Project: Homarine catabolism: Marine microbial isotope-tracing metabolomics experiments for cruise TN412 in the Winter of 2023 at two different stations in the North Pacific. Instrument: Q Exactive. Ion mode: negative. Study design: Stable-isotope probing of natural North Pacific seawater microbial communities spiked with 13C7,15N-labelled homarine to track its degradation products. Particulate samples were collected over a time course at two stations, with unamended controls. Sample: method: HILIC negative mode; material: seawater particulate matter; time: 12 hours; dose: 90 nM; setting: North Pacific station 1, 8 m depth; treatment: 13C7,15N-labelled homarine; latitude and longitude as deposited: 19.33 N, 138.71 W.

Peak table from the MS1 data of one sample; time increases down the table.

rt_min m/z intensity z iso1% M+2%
17.10 61.010 3.8e4 - - -
17.14 115.920 4.0e4 - - -
17.18 71.013 3.5e4 - - -
17.20 102.055 3.9e4 - - -
17.20 143.071 3.5e4 - - -
17.20 150.067 3.0e4 - - -
17.23 258.882 5.9e4 - - -
17.23 406.903 2.3e4 - - -
17.25 107.043 3.4e4 - - -
17.25 254.857 3.1e4 - - -
17.25 284.268 2.7e4 - - -
17.25 165.040 2.6e4 - - -
17.25 79.956 2.4e4 - - -
17.26 256.891 2.0e4 - - -
17.30 234.917 4.2e4 - - -
17.31 61.004 5.8e4 - - -
17.33 235.121 2.4e4 - - -
17.34 82.960 2.7e4 - - -
17.36 214.080 1.1e5 - - -
17.36 61.017 6.0e4 - - -
17.36 140.965 3.3e4 - - -
17.38 109.040 1.6e5 - - -
17.38 91.029 1.2e5 - - -
17.38 82.029 5.8e4 - - -
17.38 130.040 5.5e4 - - -
17.38 118.040 3.5e4 - - -
17.38 133.051 3.5e4 - - -
17.38 93.008 3.2e4 - - -
17.38 157.051 3.2e4 - - -
17.38 131.035 3.1e4 - - -
17.39 82.040 3.3e4 - - -
17.39 227.017 2.6e4 - - -
17.39 97.040 2.3e4 - - -
17.39 96.008 2.0e4 - - -
17.41 144.975 2.2e4 - - -
17.43 211.279 2.1e4 - - -
17.43 111.019 1.9e4 - - -
17.44 190.943 2.8e4 - - -
17.44 122.035 2.6e4 - - -
17.46 61.027 4.9e4 - - -
17.46 123.055 4.7e4 - - -
17.46 114.935 3.4e4 - - -
17.46 256.898 2.2e4 - - -
17.47 98.966 7.1e4 - - -
17.47 172.007 2.3e4 - - -
17.49 61.036 9.0e4 - - -
17.49 61.017 7.7e4 - - -
17.49 406.902 2.7e4 - - -
17.49 339.905 2.2e4 - - -
17.51 87.019 2.8e4 - - -
17.51 78.958 2.4e4 - - -
17.52 61.027 6.0e4 - - -
17.54 107.035 2.2e5 - - -
17.54 121.028 1.6e5 - - -
17.54 132.056 1.1e5 - - -
17.54 145.051 9.3e4 - - -
17.54 105.045 6.5e4 - - -
17.54 92.024 5.5e4 - - -
17.54 118.040 5.2e4 - - -
17.54 148.051 4.9e4 - - -
17.54 90.009 4.1e4 - - -
17.54 61.008 2.9e4 - - -
17.54 171.067 2.8e4 - - -
17.55 68.013 6.8e4 - - -
17.55 111.019 3.0e4 - - -
17.58 234.917 3.3e4 - - -
17.60 138.940 3.2e4 - - -
17.63 156.939 7.7e4 - - -
17.63 82.960 2.0e4 - - -
17.65 61.003 1.0e5 - - -
17.67 82.040 3.5e4 - - -
17.67 110.939 3.5e4 - - -
17.68 123.901 2.3e4 - - -
17.70 81.045 5.5e4 - - -
17.70 148.051 4.8e4 - - -
17.70 144.975 4.1e4 - - -
17.70 124.051 2.3e4 - - -
17.71 235.121 3.4e4 - - -
17.75 117.928 1.9e5 - - -
17.75 109.040 1.8e5 - - -
17.75 107.035 1.4e5 - - -
17.75 68.013 8.9e4 - - -
17.75 61.026 5.6e4 - - -
17.75 122.035 4.3e4 - - -
17.75 107.024 4.2e4 - - -
17.75 150.066 3.7e4 - - -
17.75 121.051 3.4e4 - - -
17.75 123.055 3.0e4 - - -
17.75 190.943 2.6e4 - - -
17.75 211.279 1.9e4 - - -
17.76 214.080 1.2e5 - - -
17.76 194.906 1.0e5 - - -
17.76 118.926 5.2e4 - - -
17.76 228.070 3.4e4 - - -
17.76 136.891 3.4e4 - - -
17.76 136.942 2.8e4 - - -
17.76 87.019 2.3e4 - - -
17.76 103.039 2.0e4 - - -
17.78 98.966 5.5e4 - - -
17.80 160.964 2.4e4 - - -
